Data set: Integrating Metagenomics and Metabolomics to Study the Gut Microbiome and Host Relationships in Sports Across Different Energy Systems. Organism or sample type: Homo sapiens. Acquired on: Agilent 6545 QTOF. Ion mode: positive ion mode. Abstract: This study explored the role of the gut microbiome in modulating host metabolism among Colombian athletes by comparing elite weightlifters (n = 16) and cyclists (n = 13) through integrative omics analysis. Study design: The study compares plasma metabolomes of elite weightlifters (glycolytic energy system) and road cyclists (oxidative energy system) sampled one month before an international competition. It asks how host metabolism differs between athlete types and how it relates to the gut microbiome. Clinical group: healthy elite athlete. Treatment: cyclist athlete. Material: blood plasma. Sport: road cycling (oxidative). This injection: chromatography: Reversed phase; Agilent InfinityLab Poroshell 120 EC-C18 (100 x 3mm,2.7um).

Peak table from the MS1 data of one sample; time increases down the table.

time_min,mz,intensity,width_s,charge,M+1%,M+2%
14.73,764.522,1.9e3,69,1,76,-
14.73,872.543,1.7e3,19,-,-,-
14.73,473.364,1.6e3,8,-,-,-
14.73,468.388,1.3e3,10,-,-,-
14.75,219.175,2.3e3,4,-,-,-
14.75,745.558,2.0e3,9,-,-,-
14.75,702.564,1.7e3,4,-,-,-
14.75,946.470,1.7e3,55,-,-,-
14.75,393.322,1.7e3,34,-,-,-
14.75,740.555,1.3e3,18,-,-,-
14.75,865.530,1.3e3,6,-,-,-
14.75,503.375,1.1e3,9,-,-,-
14.77,510.452,4.1e3,4,-,-,-
14.77,640.537,3.0e3,17,-,-,-
14.77,836.663,2.1e3,32,-,-,-
14.77,102.092,1.7e3,14,-,-,-
14.77,791.627,1.6e3,20,-,-,-
14.77,721.588,1.6e3,11,-,-,-
14.77,838.570,1.1e3,8,-,-,-
14.80,239.237,4.5e3,4,-,-,-
14.80,465.217,4.2e3,5,-,-,-
14.80,378.299,2.7e3,11,-,-,-
14.80,543.400,1.8e3,9,-,-,-
14.80,755.607,1.6e3,19,-,-,-
14.80,85.102,1.5e3,5,-,-,-
14.80,733.672,1.5e3,12,-,-,-
14.80,230.248,1.4e3,13,-,-,-
14.80,59.930,1.3e3,18,-,-,-
14.80,776.605,1.2e3,13,-,-,-
14.82,767.620,2.3e3,9,-,-,-
14.82,742.626,1.9e3,6,-,-,-
14.82,71.086,1.9e3,20,-,-,-
14.82,487.341,1.8e3,6,-,-,-
14.82,163.075,1.8e3,20,-,-,-
14.82,129.018,1.8e3,44,-,-,-
14.82,748.607,1.5e3,18,-,-,-
14.82,824.621,1.4e3,8,-,-,-
14.83,57.070,2.4e3,15,-,-,-
14.83,746.513,1.4e3,9,-,-,-
14.85,512.415,1.4e3,16,-,-,-
14.85,911.525,1.3e3,7,-,-,-
14.85,753.575,1.2e3,6,-,-,-
14.87,509.383,3.3e3,6,-,-,-
14.87,888.522,2.1e3,93,-,-,-
14.87,762.668,1.9e3,12,-,-,-
14.87,778.576,1.8e3,16,-,-,-
14.87,114.091,1.7e3,10,-,-,-
14.87,496.341,1.6e3,11,-,-,-
14.88,250.086,7.1e3,4,-,-,-
14.88,797.590,3.8e3,6,-,-,-
14.88,798.454,2.7e3,30,-,-,-
14.88,755.573,2.1e3,9,-,-,-
14.88,536.401,1.7e3,6,-,-,-
14.88,948.477,1.7e3,28,-,-,-
14.88,763.632,1.6e3,8,-,-,-
14.88,149.036,1.5e3,23,-,-,-
14.88,496.425,1.4e3,5,-,-,-
14.88,855.466,1.2e3,6,-,-,-
14.90,414.431,3.2e3,8,-,-,-
14.90,119.086,3.1e3,25,-,-,-
14.90,574.387,2.2e3,5,-,-,-
14.90,897.455,1.4e3,16,-,-,-
14.92,536.468,4.9e3,4,-,-,-
14.92,766.534,4.3e3,11,-,-,-
14.92,812.547,2.5e3,10,-,-,-
14.92,107.086,2.1e3,35,-,-,-
14.92,62.929,1.8e3,57,-,-,-
14.92,863.511,1.7e3,21,-,-,-
14.92,840.638,1.3e3,6,-,-,-
14.92,470.423,1.3e3,7,-,-,-
14.92,161.097,1.3e3,5,-,-,-
14.93,473.363,2.4e3,8,-,-,-
14.93,591.458,2.0e3,23,-,-,-
14.93,864.498,1.9e3,52,-,-,-
14.93,627.535,1.3e3,11,-,-,-
14.95,467.374,4.9e3,5,1,34,-
14.95,754.570,4.5e3,24,-,-,-
14.95,489.355,4.2e3,5,-,-,-
14.95,596.511,3.4e3,12,-,-,-
14.95,775.602,2.9e3,51,-,-,-
14.95,816.638,2.9e3,34,-,-,-
14.95,628.376,2.0e3,68,-,-,-
14.95,828.600,2.0e3,10,-,-,-
14.95,764.598,1.9e3,31,-,-,-
14.95,719.539,1.8e3,16,-,-,-
14.95,757.669,1.7e3,5,-,-,-
14.95,865.521,1.7e3,12,-,-,-
14.95,802.539,1.5e3,23,-,-,-
14.95,689.562,1.4e3,12,-,-,-
14.96,407.335,2.8e3,19,-,-,-
14.96,270.280,2.5e3,11,-,-,-
14.96,854.464,2.0e3,70,-,-,-
14.96,878.483,1.7e3,9,-,-,-
14.96,513.356,1.7e3,6,-,-,-
14.96,823.602,1.5e3,13,-,-,-
14.98,716.549,4.2e3,13,1,59,-
14.98,537.414,1.5e3,8,-,-,-
14.98,733.664,1.4e3,9,-,-,-
14.98,410.348,1.3e3,12,-,-,-
14.98,914.524,1.2e3,9,-,-,-
15.00,820.584,3.8e3,46,-,-,-
15.00,719.575,2.5e3,36,-,-,-
15.00,445.368,2.4e3,32,-,-,-
15.00,858.495,2.1e3,13,-,-,-
15.00,403.360,1.3e3,16,-,-,-
15.00,956.509,1.3e3,35,-,-,-
15.01,932.507,3.7e3,51,1,63,-
15.01,889.528,2.0e3,125,-,-,-
15.01,921.458,1.4e3,13,-,-,-
15.03,645.498,5.1e3,5,1,38,-
15.03,931.496,2.8e3,75,-,-,-
15.03,726.549,2.3e3,18,-,-,-
15.03,916.519,1.7e3,12,-,-,-
15.03,793.637,1.7e3,11,-,-,-
15.03,496.341,1.6e3,6,-,-,-
15.03,502.398,1.4e3,4,-,-,-
15.03,855.462,1.1e3,4,-,-,-
15.05,363.311,3.3e3,7,-,-,-
15.05,778.579,2.2e3,6,-,-,-
15.05,557.381,1.8e3,19,-,-,-
15.05,298.380,1.6e3,56,-,-,-
15.05,503.376,1.2e3,8,-,-,-
15.06,672.528,3.3e3,14,1,48,-
15.06,501.394,2.4e3,22,-,-,-
15.06,601.480,2.4e3,37,-,-,-
15.06,589.444,2.0e3,27,-,-,-
15.06,617.474,1.6e3,6,-,-,-
15.08,83.086,7.0e3,5,-,-,-
15.08,97.101,6.3e3,6,-,-,-
15.08,123.117,6.2e3,6,-,-,-
15.08,71.086,5.8e3,8,-,-,-
15.08,406.330,5.5e3,10,-,-,-
15.08,221.226,5.2e3,5,-,-,-
15.08,111.117,4.8e3,6,-,-,-
15.08,597.511,4.7e3,18,1,40,-
15.08,137.133,4.1e3,6,-,-,-
15.08,599.465,3.7e3,9,-,-,-
15.08,552.483,3.6e3,12,1,48,-
15.08,487.341,3.3e3,12,-,-,-
15.08,85.102,3.2e3,4,-,-,-
15.08,433.211,3.0e3,4,-,-,-
15.08,541.388,2.9e3,8,-,-,-
15.08,561.488,2.9e3,54,1,54,-
15.08,339.272,2.6e3,5,-,-,-
15.08,536.402,2.6e3,5,-,-,-
15.08,493.389,2.5e3,6,-,-,-
15.08,151.148,2.2e3,4,-,-,-
15.08,135.117,2.2e3,14,-,-,-
15.08,507.365,2.1e3,7,-,-,-
15.08,298.367,1.8e3,13,-,-,-
15.08,405.373,1.5e3,4,-,-,-
15.08,442.302,1.3e3,8,-,-,-
15.10,533.382,5.6e3,5,-,-,-
15.10,577.483,4.9e3,23,1,53,-
15.10,519.405,4.5e3,11,1,40,-
15.10,81.070,3.8e3,4,-,-,-
15.10,578.419,2.6e3,5,-,-,-
15.10,600.469,2.5e3,44,-,-,-
15.10,517.389,2.2e3,41,-,-,-
15.10,368.445,2.0e3,6,-,-,-
15.10,590.451,1.7e3,7,-,-,-
15.10,282.279,1.4e3,10,-,-,-
15.11,279.232,5.0e3,25,-,-,-
15.11,319.300,3.3e3,12,-,-,-
15.11,337.330,3.1e3,10,-,-,-
15.11,755.600,2.5e3,28,-,-,-
15.11,420.319,2.2e3,44,-,-,-
15.11,593.477,2.1e3,11,-,-,-
15.11,149.046,1.6e3,14,-,-,-
15.11,419.351,1.6e3,16,-,-,-
15.13,263.237,6.6e3,5,-,-,-
15.13,764.557,4.8e3,17,1,54,-
15.13,579.498,4.7e3,29,1,51,-
15.13,535.399,4.6e3,7,-,-,-
15.13,753.587,4.3e3,16,-,-,-
15.13,774.634,3.0e3,37,-,-,-
15.13,245.226,2.6e3,6,-,-,-
15.13,503.411,2.4e3,6,-,-,-
15.13,449.363,2.3e3,22,-,-,-
15.13,872.553,2.2e3,63,-,-,-
15.13,425.363,2.0e3,41,-,-,-
15.13,515.371,1.8e3,15,-,-,-
15.13,817.645,1.7e3,17,-,-,-
15.13,678.507,1.6e3,13,-,-,-
15.13,299.260,1.4e3,9,-,-,-
15.13,802.588,1.3e3,7,-,-,-
15.13,98.972,1.3e3,8,-,-,-
15.13,751.570,1.2e3,5,-,-,-
15.15,846.538,6.6e3,32,1,47,-
15.15,798.601,6.2e3,19,-,-,-
15.15,833.646,4.6e3,16,-,-,-
15.15,814.574,4.5e3,9,1,54,-
15.15,337.201,4.4e3,6,-,-,-
15.15,584.475,4.1e3,12,1,45,-
15.15,559.397,4.0e3,9,1,41,-
15.15,823.534,3.8e3,18,-,-,-
15.15,839.635,3.7e3,177,-,-,-
15.15,770.511,3.5e3,10,1,66,-
15.15,559.473,3.4e3,43,1,40,-
15.15,730.593,3.2e3,85,-,-,-
15.15,802.538,2.9e3,9,-,-,-
15.15,789.561,2.8e3,5,-,-,-
15.15,773.654,2.8e3,17,-,-,-
15.15,105.070,2.6e3,31,-,-,-
15.15,767.535,2.5e3,15,-,-,-
15.15,791.617,2.5e3,8,-,-,-
15.15,779.604,2.5e3,25,-,-,-
15.15,826.562,2.4e3,46,-,-,-
15.15,779.567,2.4e3,4,-,-,-
15.15,575.466,2.3e3,33,-,-,-
15.15,740.560,2.2e3,17,-,-,-
15.15,133.101,2.2e3,45,-,-,-
15.15,664.459,2.0e3,29,-,-,-
15.15,852.556,2.0e3,21,-,-,-
15.15,741.555,1.7e3,11,-,-,-
15.15,823.604,1.7e3,10,-,-,-
15.15,844.621,1.6e3,5,-,-,-
15.16,835.660,5.4e3,5,-,-,-
15.16,147.081,3.2e3,8,-,-,-
15.16,463.339,2.6e3,10,-,-,-
15.16,747.572,2.5e3,39,-,-,-
15.16,537.413,1.9e3,6,-,-,-
15.16,857.719,1.7e3,30,-,-,-
15.16,551.467,1.4e3,14,-,-,-
15.18,508.458,3.6e3,11,-,-,-
15.18,150.026,1.9e3,34,-,-,-
15.18,541.451,1.8e3,9,-,-,-
15.20,354.337,5.2e3,5,-,-,-
15.20,355.340,2.2e3,7,-,-,-
15.20,774.649,2.1e3,5,-,-,-
15.20,441.321,1.7e3,13,-,-,-
15.21,441.299,3.5e3,18,-,-,-
15.21,816.642,2.6e3,31,-,-,-
15.21,776.571,2.4e3,80,-,-,-
15.21,912.523,1.8e3,17,-,-,-
15.21,774.664,1.8e3,15,-,-,-
15.21,496.340,1.7e3,10,-,-,-
15.21,849.651,1.5e3,9,-,-,-
15.21,864.511,1.3e3,14,-,-,-
15.23,716.555,4.6e3,17,-,-,-
15.23,121.072,1.6e3,90,-,-,-
15.23,349.295,1.5e3,8,-,-,-
15.23,948.493,1.4e3,9,-,-,-
15.23,956.504,1.2e3,7,-,-,-
15.25,717.590,5.6e3,76,-,-,-
15.25,464.432,2.5e3,15,-,-,-
15.25,129.018,2.0e3,5,-,-,-
15.25,791.633,1.3e3,9,-,-,-
15.26,928.479,5.2e3,53,-,-,-
15.26,805.612,3.7e3,14,-,-,-
15.26,615.459,2.5e3,16,-,-,-
15.26,656.496,1.6e3,13,-,-,-
15.26,407.336,1.5e3,10,-,-,-
15.26,800.578,1.5e3,9,-,-,-
15.26,84.946,1.4e3,10,-,-,-
15.28,672.528,4.2e3,6,-,-,-
15.28,561.413,3.6e3,10,-,-,-
15.28,338.362,2.9e3,13,-,-,-
15.28,452.394,2.7e3,12,-,-,-
15.28,195.122,2.6e3,29,-,-,-
15.28,403.379,2.6e3,10,-,-,-
15.28,539.430,2.4e3,16,-,-,-
15.28,338.377,2.2e3,43,-,-,-
15.28,447.405,2.2e3,13,-,-,-
15.28,886.511,2.1e3,54,-,-,-
15.28,885.501,1.7e3,19,-,-,-
15.28,158.155,1.7e3,6,-,-,-
15.28,752.590,1.2e3,9,-,-,-
15.29,224.128,2.4e3,29,-,-,-
15.29,177.113,2.4e3,59,-,-,-
15.29,230.249,2.0e3,14,-,-,-
15.29,948.478,1.7e3,15,1,84,-
15.29,340.351,1.7e3,9,-,-,-
15.31,754.576,4.4e3,27,1,59,-
15.31,600.481,3.7e3,4,-,-,-
15.31,929.482,3.4e3,49,-,-,-
15.31,719.581,2.6e3,20,-,-,-
15.31,279.093,2.1e3,92,-,-,-
15.31,533.456,2.1e3,20,-,-,-
15.31,419.352,1.9e3,4,-,-,-
15.31,794.512,1.9e3,17,-,-,-
15.31,455.373,1.5e3,5,-,-,-
15.31,587.457,1.4e3,13,-,-,-
15.33,628.501,5.5e3,6,-,-,-
15.33,773.653,2.5e3,16,-,-,-
15.33,728.561,2.2e3,43,-,-,-
15.33,865.507,1.8e3,8,-,-,-
15.33,876.683,1.6e3,15,-,-,-
15.33,785.487,1.5e3,19,-,-,-
15.34,845.529,5.8e3,64,-,-,-
15.34,798.611,5.6e3,7,-,-,-
15.34,121.029,2.9e3,8,-,-,-
15.34,909.510,2.5e3,105,-,-,-
15.34,824.611,1.9e3,18,-,-,-
15.34,887.517,1.5e3,15,-,-,-
15.34,719.601,1.4e3,8,-,-,-
15.34,536.166,1.4e3,17,-,-,-
15.34,777.571,1.3e3,9,-,-,-
15.34,813.042,1.2e3,8,-,-,-
15.36,825.483,6.1e3,29,-,-,-
15.36,775.633,1.8e3,17,-,-,-
15.36,913.528,1.8e3,21,1,83,-
15.36,944.455,1.7e3,27,-,-,-
15.36,896.537,1.4e3,10,-,-,-
15.36,449.362,1.4e3,6,-,-,-
15.38,584.474,5.9e3,6,-,-,-
15.38,718.578,4.5e3,156,-,-,-
15.38,742.537,4.0e3,16,-,-,-
15.38,265.253,3.2e3,4,-,-,-
15.38,135.116,2.5e3,10,-,-,-
15.38,748.612,2.4e3,33,-,-,-
15.38,700.525,1.8e3,29,-,-,-
15.38,841.454,1.8e3,25,-,-,-
15.39,823.526,3.0e3,14,-,-,-
15.39,381.207,2.8e3,5,-,-,-
15.39,890.519,1.9e3,44,-,-,-
15.39,493.389,1.4e3,9,-,-,-
15.39,837.684,1.4e3,11,-,-,-
15.41,540.447,7.0e3,6,1,35,-
15.41,826.487,4.2e3,34,-,-,-
15.41,822.598,3.5e3,25,-,-,-
15.41,805.500,2.9e3,32,-,-,-
15.41,262.254,2.8e3,21,-,-,-
15.41,720.577,2.3e3,7,-,-,-
15.41,774.648,2.1e3,13,-,-,-
15.41,778.578,1.6e3,30,-,-,-
15.43,823.470,4.0e3,29,1,67,-
15.43,264.269,3.5e3,32,-,-,-
15.43,802.536,2.6e3,24,-,-,-
15.43,803.495,2.5e3,33,-,-,-
15.43,772.034,1.9e3,6,-,-,-
15.43,664.459,1.6e3,12,-,-,-
15.44,184.099,4.3e3,85,-,-,-
15.44,848.595,1.5e3,9,-,-,-
15.44,923.072,1.3e3,8,-,-,-
15.46,741.532,7.3e3,46,-,-,-
15.46,496.421,6.4e3,7,1,33,-
15.46,744.555,5.4e3,8,-,-,-
15.46,739.517,4.9e3,23,1,58,-
15.46,812.542,2.4e3,7,-,-,-
15.46,117.091,2.1e3,16,-,-,-
15.46,764.521,2.0e3,13,-,-,-
15.46,352.340,1.5e3,33,-,-,-
15.46,826.590,1.4e3,10,-,-,-
15.48,802.685,1.8e3,8,-,-,-
15.48,801.623,1.5e3,22,-,-,-
15.48,829.680,1.5e3,6,-,-,-
15.48,801.487,1.5e3,8,-,-,-
15.49,452.395,6.6e3,5,-,-,-
15.49,820.586,5.0e3,24,1,59,-
15.49,435.369,3.2e3,5,-,-,-
15.49,730.574,2.6e3,16,-,-,-
15.51,59.049,3.5e3,77,-,-,-
15.51,408.368,3.0e3,4,-,-,-
15.51,547.404,2.0e3,61,-,-,-
15.51,747.570,2.0e3,20,-,-,-
15.51,801.543,1.7e3,10,-,-,-
15.51,149.045,1.6e3,18,-,-,-
15.51,800.576,1.6e3,5,-,-,-
15.53,391.343,7.4e3,6,-,-,-
15.53,125.000,5.9e3,68,-,-,-
15.53,347.316,5.8e3,6,-,-,-
15.53,539.429,3.6e3,8,-,-,-
15.53,774.632,2.5e3,8,-,-,-
15.53,721.590,1.9e3,20,-,-,-
15.53,742.629,1.8e3,10,-,-,-
15.53,755.587,1.7e3,15,-,-,-
15.53,850.608,1.4e3,26,-,-,-
15.54,538.423,5.1e3,9,-,-,-
15.54,707.588,2.7e3,52,-,-,-
15.54,813.547,2.3e3,22,-,-,-
15.54,104.107,2.2e3,27,-,-,-
15.54,753.557,1.7e3,8,-,-,-
15.54,825.660,1.7e3,18,-,-,-
15.56,828.682,3.0e3,27,-,-,-
15.56,80.940,2.6e3,55,-,-,-
15.56,62.929,2.2e3,24,-,-,-
15.56,758.345,1.9e3,8,-,-,-
15.56,107.086,1.8e3,22,-,-,-
15.56,95.086,1.5e3,6,-,-,-
15.56,441.298,1.3e3,8,-,-,-
15.58,468.421,5.0e3,7,-,-,-
15.58,719.578,2.9e3,65,-,-,-
15.58,823.511,2.8e3,7,1,75,-
15.58,501.394,2.0e3,12,-,-,-
15.58,855.703,1.5e3,23,-,-,-
15.59,826.549,1.9e3,10,-,-,-
15.59,119.086,1.7e3,6,-,-,-
15.61,281.051,6.5e3,5,-,-,-
15.61,555.177,4.8e3,8,-,-,-
15.61,225.044,3.5e3,7,-,-,-
15.61,519.139,2.1e3,8,-,-,-
15.61,562.422,2.1e3,9,-,-,-
15.61,844.619,1.7e3,24,-,-,-
15.62,746.655,1.7e3,6,-,-,-
15.62,309.279,1.3e3,8,-,-,-
15.62,741.591,1.2e3,10,-,-,-
15.64,521.421,7.0e3,12,1,34,-
15.64,771.529,1.7e3,18,-,-,-
15.64,840.632,1.6e3,7,-,-,-
